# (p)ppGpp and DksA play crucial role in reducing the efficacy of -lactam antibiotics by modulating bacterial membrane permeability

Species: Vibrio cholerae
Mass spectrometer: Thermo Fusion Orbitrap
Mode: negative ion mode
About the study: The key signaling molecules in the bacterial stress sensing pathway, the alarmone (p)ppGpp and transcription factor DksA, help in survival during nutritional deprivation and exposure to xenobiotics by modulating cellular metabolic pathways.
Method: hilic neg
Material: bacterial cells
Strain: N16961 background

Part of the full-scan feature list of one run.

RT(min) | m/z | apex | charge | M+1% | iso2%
19.94 | 179.0381 | 3.6e4 | - | - | -
19.94 | 540.7455 | 8.3e3 | - | - | -
19.94 | 336.8365 | 6.3e3 | - | - | -
19.97 | 136.8916 | 3.1e4 | - | - | -
19.97 | 236.9186 | 1.7e4 | - | - | -
19.97 | 640.7201 | 5.4e3 | - | - | -
20.00 | 151.0610 | 1.0e4 | - | - | -
20.00 | 318.8644 | 9.8e3 | - | - | -
20.00 | 396.8388 | 6.7e3 | - | - | -
20.00 | 189.0894 | 6.0e3 | - | - | -
20.00 | 185.0819 | 5.7e3 | - | - | -
20.03 | 158.9700 | 4.8e4 | - | - | -
20.03 | 114.9801 | 3.9e4 | - | - | -
20.03 | 160.9493 | 2.0e4 | - | - | -
20.03 | 392.7971 | 8.8e3 | - | - | -
20.03 | 142.9960 | 7.6e3 | - | - | -
20.03 | 524.7717 | 6.5e3 | - | - | -
20.06 | 252.8926 | 3.3e4 | - | - | -
20.06 | 542.7430 | 8.7e3 | - | - | -
20.06 | 442.8258 | 7.4e3 | - | - | -
20.06 | 426.8007 | 7.0e3 | - | - | -
20.06 | 378.8857 | 5.5e3 | - | - | -
20.09 | 424.8023 | 1.3e4 | - | - | -
20.09 | 458.7998 | 7.1e3 | - | - | -
20.09 | 148.0259 | 5.4e3 | - | - | -
20.09 | 438.7502 | 5.3e3 | - | - | -
20.09 | 434.8136 | 5.3e3 | - | - | -
20.12 | 160.9682 | 5.8e3 | - | - | -
20.12 | 394.7946 | 5.4e3 | - | - | -
20.15 | 526.7689 | 7.3e3 | - | - | -
20.15 | 508.7456 | 5.5e3 | - | - | -
20.15 | 227.9829 | 5.2e3 | - | - | -
20.18 | 101.0606 | 4.0e4 | - | - | -
20.18 | 490.7741 | 7.7e3 | - | - | -
20.18 | 246.8717 | 7.1e3 | - | - | -
20.18 | 416.8413 | 6.0e3 | - | - | -
20.18 | 542.7251 | 5.4e3 | - | - | -
20.18 | 172.1059 | 5.3e3 | - | - | -
20.18 | 306.8535 | 5.2e3 | - | - | -
20.21 | 408.7710 | 1.2e4 | - | - | -
20.21 | 220.8873 | 1.1e4 | - | - | -
20.21 | 256.8821 | 9.6e3 | - | - | -
20.21 | 238.8594 | 9.0e3 | - | - | -
20.21 | 264.8428 | 8.5e3 | - | - | -
20.21 | 108.0213 | 6.1e3 | - | - | -
20.24 | 328.8229 | 1.4e4 | - | - | -
20.24 | 384.7839 | 8.6e3 | - | - | -
20.24 | 254.8908 | 8.1e3 | - | - | -
20.24 | 214.8713 | 5.8e3 | - | - | -
20.24 | 410.8262 | 5.4e3 | - | - | -
20.24 | 566.7042 | 5.4e3 | - | - | -
20.24 | 153.0304 | 5.0e3 | - | - | -
20.27 | 334.8384 | 2.1e4 | - | - | -
20.27 | 336.8177 | 5.5e3 | - | - | -
20.29 | 360.3122 | 5.1e4 | 1 | 19 | -
20.29 | 158.9700 | 4.8e4 | - | - | -
20.29 | 370.8151 | 1.6e4 | - | - | -
20.29 | 346.2965 | 1.1e4 | - | - | -
20.29 | 506.7481 | 8.7e3 | - | - | -
20.29 | 312.8488 | 7.5e3 | - | - | -
20.29 | 588.7514 | 6.4e3 | - | - | -
20.29 | 136.9414 | 5.4e3 | - | - | -
20.32 | 520.6960 | 7.4e3 | - | - | -
20.35 | 444.7659 | 1.6e4 | - | - | -
20.35 | 310.7939 | 1.5e4 | - | - | -
20.35 | 432.8154 | 9.9e3 | - | - | -
20.35 | 482.7610 | 7.7e3 | - | - | -
20.35 | 506.8054 | 6.8e3 | - | - | -
20.35 | 434.7947 | 5.7e3 | - | - | -
20.38 | 328.8174 | 1.6e4 | - | - | -
20.38 | 212.8741 | 1.5e4 | - | - | -
20.38 | 116.9594 | 1.3e4 | - | - | -
20.38 | 428.7917 | 1.1e4 | - | - | -
20.38 | 582.6781 | 8.6e3 | - | - | -
20.38 | 564.7068 | 5.2e3 | - | - | -
20.38 | 592.6313 | 5.2e3 | - | - | -
20.41 | 310.8513 | 1.6e4 | - | - | -
20.41 | 212.9574 | 8.3e3 | - | - | -
20.41 | 580.6805 | 5.7e3 | - | - | -
20.41 | 468.7270 | 5.7e3 | - | - | -
20.44 | 159.9652 | 2.0e4 | - | - | -
20.44 | 348.7863 | 8.6e3 | - | - | -
20.47 | 236.8613 | 3.7e4 | - | - | -
20.47 | 442.7684 | 1.6e4 | - | - | -
20.47 | 312.7915 | 9.6e3 | - | - | -
20.47 | 410.7686 | 8.6e3 | - | - | -
20.47 | 482.7036 | 7.8e3 | - | - | -
20.47 | 522.7795 | 6.8e3 | - | - | -
20.47 | 516.7010 | 6.3e3 | - | - | -
20.47 | 78.9187 | 5.9e3 | - | - | -
20.47 | 418.7813 | 5.5e3 | - | - | -
20.47 | 542.6598 | 5.4e3 | - | - | -
20.50 | 228.8481 | 3.0e4 | - | - | -
20.50 | 230.8454 | 1.3e4 | - | - | -
20.50 | 400.7578 | 1.1e4 | - | - | -
20.50 | 502.7242 | 8.7e3 | - | - | -
20.50 | 444.7478 | 7.4e3 | - | - | -
20.50 | 616.6757 | 6.0e3 | - | - | -
20.50 | 406.7446 | 5.3e3 | - | - | -
20.53 | 134.8945 | 6.0e4 | - | - | -
20.53 | 161.9445 | 1.7e4 | - | - | -
20.53 | 330.8148 | 1.4e4 | - | - | -
20.53 | 232.8374 | 1.4e4 | - | - | -
20.53 | 566.7694 | 8.1e3 | - | - | -
20.53 | 108.0214 | 5.9e3 | - | - | -
20.56 | 230.8403 | 2.1e4 | - | - | -
20.56 | 274.8355 | 9.2e3 | - | - | -
20.56 | 294.8200 | 8.2e3 | - | - | -
20.56 | 484.7010 | 7.8e3 | - | - | -
20.56 | 458.6592 | 5.6e3 | - | - | -
20.56 | 306.7754 | 5.6e3 | - | - | -
20.59 | 98.9667 | 5.5e4 | - | - | -
20.59 | 114.9801 | 5.0e4 | - | - | -
20.59 | 262.8456 | 1.2e4 | - | - | -
20.59 | 540.6624 | 5.1e3 | - | - | -
20.62 | 94.9804 | 1.9e4 | - | - | -
20.62 | 304.7781 | 1.5e4 | - | - | -
20.62 | 426.7938 | 1.0e4 | - | - | -
20.62 | 600.7020 | 5.2e3 | - | - | -
20.65 | 250.8091 | 9.0e3 | - | - | -
20.65 | 466.7295 | 7.2e3 | - | - | -
20.65 | 484.7585 | 6.4e3 | - | - | -
20.65 | 458.7165 | 6.2e3 | - | - | -
20.65 | 298.8618 | 5.7e3 | - | - | -
20.68 | 326.8252 | 2.3e4 | - | - | -
20.68 | 169.8771 | 9.7e3 | - | - | -
20.68 | 518.6983 | 8.8e3 | - | - | -
20.68 | 446.7451 | 5.7e3 | - | - | -
20.68 | 134.0358 | 5.0e3 | - | - | -
20.68 | 257.2399 | 5.0e3 | - | - | -
20.71 | 272.8380 | 1.9e4 | - | - | -
20.71 | 402.7558 | 1.1e4 | - | - | -
20.71 | 474.6905 | 6.7e3 | - | - | -
20.71 | 74.9617 | 6.4e3 | - | - | -
20.71 | 446.7635 | 6.1e3 | - | - | -
20.71 | 394.7945 | 5.3e3 | - | - | -
20.74 | 344.7913 | 2.7e4 | - | - | -
20.74 | 346.7887 | 2.3e4 | - | - | -
20.74 | 372.8127 | 9.7e3 | - | - | -
20.74 | 384.7265 | 8.3e3 | - | - | -
20.74 | 372.7943 | 7.5e3 | - | - | -
20.74 | 520.6777 | 7.4e3 | - | - | -
20.74 | 498.7350 | 7.0e3 | - | - | -
20.74 | 476.6881 | 6.2e3 | - | - | -
20.77 | 322.8015 | 8.1e3 | - | - | -
20.80 | 346.7706 | 1.2e4 | - | - | -
20.80 | 558.6336 | 7.1e3 | - | - | -
20.80 | 556.6362 | 6.7e3 | - | - | -
20.80 | 386.7814 | 6.4e3 | - | - | -
20.80 | 460.7139 | 6.1e3 | - | - | -
20.80 | 326.1108 | 5.6e3 | - | - | -
20.80 | 504.7219 | 5.2e3 | - | - | -
20.83 | 246.8143 | 4.2e4 | - | - | -
20.83 | 434.7553 | 6.7e3 | - | - | -
20.86 | 420.7213 | 1.8e4 | - | - | -
20.86 | 348.7680 | 1.2e4 | - | - | -
20.86 | 288.8041 | 8.6e3 | - | - | -
20.86 | 386.7240 | 7.3e3 | - | - | -
20.86 | 340.7729 | 6.5e3 | - | - | -
20.86 | 460.6565 | 6.0e3 | - | - | -
20.89 | 134.9255 | 3.9e4 | - | - | -
20.89 | 90.9357 | 2.0e4 | - | - | -
20.89 | 286.8069 | 1.1e4 | - | - | -
20.92 | 422.7188 | 9.3e3 | - | - | -
20.92 | 382.7000 | 6.9e3 | - | - | -
20.92 | 380.7085 | 5.9e3 | - | - | -
20.92 | 360.7395 | 5.2e3 | - | - | -
20.94 | 302.7808 | 1.9e4 | - | - | -
20.94 | 380.7026 | 1.1e4 | - | - | -
20.94 | 672.5196 | 5.0e3 | - | - | -
20.97 | 320.7469 | 2.6e4 | - | - | -
20.97 | 404.7471 | 1.0e4 | - | - | -
20.97 | 117.9546 | 8.1e3 | - | - | -
20.97 | 550.6197 | 6.5e3 | - | - | -
20.97 | 85.0293 | 5.4e3 | - | - | -
21.00 | 248.8114 | 3.1e4 | - | - | -
21.00 | 136.9225 | 1.3e4 | - | - | -
21.00 | 113.0242 | 5.0e3 | - | - | -
21.03 | 420.7786 | 6.7e3 | - | - | -
21.06 | 306.7702 | 1.4e4 | - | - | -
21.06 | 169.8770 | 9.5e3 | - | - | -
21.06 | 376.7134 | 7.8e3 | - | - | -
21.06 | 452.6439 | 7.6e3 | - | - | -
21.06 | 480.6771 | 7.1e3 | - | - | -
21.06 | 394.7369 | 6.7e3 | - | - | -
21.06 | 566.5891 | 5.5e3 | - | - | -
21.06 | 594.6285 | 5.4e3 | - | - | -
21.09 | 324.7415 | 1.4e4 | - | - | -
21.09 | 496.6512 | 8.4e3 | - | - | -
21.09 | 402.7495 | 7.1e3 | - | - | -
21.12 | 304.7729 | 1.4e4 | - | - | -
21.15 | 628.5246 | 6.6e3 | - | - | -
21.18 | 436.7526 | 8.0e3 | - | - | -
21.21 | 418.7240 | 1.4e4 | - | - | -
21.21 | 576.6576 | 5.6e3 | - | - | -
21.24 | 394.6795 | 1.3e4 | - | - | -
21.24 | 520.6780 | 6.3e3 | - | - | -
21.24 | 554.6102 | 6.3e3 | - | - | -
21.24 | 646.4964 | 5.5e3 | - | - | -
21.24 | 534.6462 | 5.4e3 | - | - | -
21.27 | 94.9249 | 4.2e4 | - | - | -
21.27 | 396.6767 | 1.9e4 | - | - | -
21.27 | 666.4804 | 6.7e3 | - | - | -
21.27 | 496.6334 | 6.3e3 | - | - | -
21.27 | 434.6719 | 5.8e3 | - | - | -
21.27 | 476.6854 | 5.5e3 | - | - | -
21.27 | 131.0712 | 5.1e3 | - | - | -
21.27 | 207.1391 | 5.0e3 | - | - | -
21.30 | 378.7110 | 8.8e3 | - | - | -
21.30 | 492.6566 | 7.3e3 | - | - | -
21.30 | 630.5221 | 6.0e3 | - | - | -
21.30 | 362.7368 | 5.8e3 | - | - | -
21.33 | 568.5865 | 8.7e3 | - | - | -
21.33 | 518.6152 | 7.9e3 | - | - | -
21.33 | 169.8771 | 7.9e3 | - | - | -
21.33 | 257.2399 | 5.1e3 | - | - | -
21.36 | 311.2958 | 6.0e3 | - | - | -
21.36 | 544.5992 | 5.4e3 | - | - | -
21.39 | 127.0011 | 4.2e4 | - | - | -
21.39 | 470.6093 | 1.6e4 | - | - | -
21.39 | 92.9327 | 6.8e3 | - | - | -
21.39 | 154.9472 | 5.9e3 | - | - | -
21.39 | 684.4515 | 5.5e3 | - | - | -
21.39 | 243.0063 | 5.1e3 | - | - | -
21.42 | 552.6132 | 9.7e3 | - | - | -
21.42 | 570.5838 | 9.3e3 | - | - | -
21.42 | 194.9058 | 5.6e3 | - | - | -
21.45 | 322.7441 | 3.1e4 | - | - | -
21.45 | 308.7675 | 7.1e3 | - | - | -
21.45 | 458.6300 | 5.9e3 | - | - | -
21.45 | 592.6311 | 5.6e3 | - | - | -
21.45 | 118.9181 | 5.5e3 | - | - | -
21.48 | 136.0403 | 5.0e3 | - | - | -
21.51 | 127.0011 | 4.6e4 | - | - | -
21.51 | 398.6740 | 1.5e4 | - | - | -
21.51 | 378.7053 | 6.2e3 | - | - | -
21.54 | 494.6538 | 1.2e4 | - | - | -
21.54 | 454.6347 | 1.1e4 | - | - | -
21.54 | 538.5259 | 9.0e3 | - | - | -
21.54 | 458.7167 | 5.0e3 | - | - | -
21.57 | 474.6041 | 9.4e3 | - | - | -
21.57 | 400.6716 | 6.4e3 | - | - | -
21.57 | 572.5813 | 6.1e3 | - | - | -
21.57 | 468.2476 | 5.2e3 | - | - | -
21.60 | 472.6066 | 1.6e4 | - | - | -
21.60 | 280.8876 | 9.1e3 | - | - | -
21.60 | 398.7315 | 6.2e3 | - | - | -
21.60 | 542.5447 | 5.6e3 | - | - | -
21.62 | 414.7055 | 9.7e3 | - | - | -
21.62 | 478.6796 | 8.5e3 | - | - | -
21.62 | 354.8202 | 6.4e3 | - | - | -
21.62 | 592.5480 | 5.0e3 | - | - | -
21.65 | 456.6325 | 9.5e3 | - | - | -
21.65 | 85.0293 | 6.5e3 | - | - | -
21.68 | 320.8043 | 7.4e3 | - | - | -
21.68 | 137.0243 | 5.5e3 | - | - | -
21.68 | 586.5295 | 5.4e3 | - | - | -
21.68 | 167.9832 | 5.0e3 | - | - | -
21.71 | 530.5653 | 7.9e3 | - | - | -
21.71 | 664.4553 | 6.8e3 | - | - | -
21.71 | 459.0424 | 5.4e3 | - | - | -
21.71 | 436.6695 | 5.0e3 | - | - | -
21.74 | 618.4748 | 8.0e3 | - | - | -
21.74 | 97.0405 | 5.2e3 | - | - | -
21.83 | 193.8156 | 6.1e3 | - | - | -
21.83 | 828.2941 | 5.6e3 | - | - | -
21.83 | 142.0508 | 5.6e3 | - | - | -
21.83 | 326.1109 | 5.4e3 | - | - | -
21.83 | 159.9922 | 5.2e3 | - | - | -
21.86 | 256.8431 | 7.6e3 | - | - | -
21.86 | 232.9789 | 5.4e3 | - | - | -
21.89 | 544.5419 | 1.0e4 | - | - | -
21.89 | 524.5490 | 7.4e3 | - | - | -
21.89 | 600.5048 | 5.5e3 | - | - | -
21.95 | 658.4663 | 6.5e3 | - | - | -
21.98 | 492.6565 | 5.3e3 | - | - | -
22.01 | 450.6170 | 7.9e3 | - | - | -
22.01 | 296.9188 | 7.6e3 | - | - | -
22.01 | 187.0975 | 6.1e3 | - | - | -
22.04 | 127.0011 | 5.5e4 | - | - | -
22.04 | 199.8050 | 4.6e4 | - | - | -
22.04 | 464.5880 | 7.7e3 | - | - | -
22.07 | 128.9594 | 5.3e4 | - | - | -
22.10 | 108.0215 | 7.0e3 | - | - | -
22.10 | 748.3418 | 5.6e3 | - | - | -
22.10 | 610.4604 | 5.0e3 | - | - | -
22.13 | 101.9807 | 6.2e3 | - | - | -
22.16 | 430.7685 | 5.2e3 | - | - | -
22.16 | 655.4275 | 5.2e3 | - | - | -
22.19 | 682.4254 | 5.4e3 | - | - | -
22.22 | 123.0562 | 6.6e3 | - | - | -
22.22 | 370.8515 | 5.7e3 | - | - | -
22.25 | 201.8020 | 9.7e3 | - | - | -
22.25 | 282.9033 | 7.2e3 | - | - | -
22.25 | 466.5919 | 5.1e3 | - | - | -
22.25 | 532.5626 | 5.0e3 | - | - | -
22.27 | 128.9594 | 5.7e4 | - | - | -
22.27 | 206.8790 | 6.1e3 | - | - | -
22.30 | 199.1340 | 5.6e3 | - | - | -
22.33 | 127.0011 | 6.2e4 | - | - | -
22.39 | 760.3216 | 5.9e3 | - | - | -
22.42 | 594.4874 | 5.5e3 | - | - | -
22.42 | 652.5193 | 5.2e3 | - | - | -
22.42 | 684.3922 | 5.0e3 | - | - | -
22.48 | 169.0869 | 5.1e3 | - | - | -
22.51 | 96.9696 | 5.6e4 | - | - | -
22.51 | 108.0214 | 7.0e3 | - | - | -
22.57 | 493.6048 | 5.6e3 | - | - | -
22.63 | 412.6215 | 6.2e3 | - | - | -
22.72 | 682.4258 | 5.1e3 | - | - | -
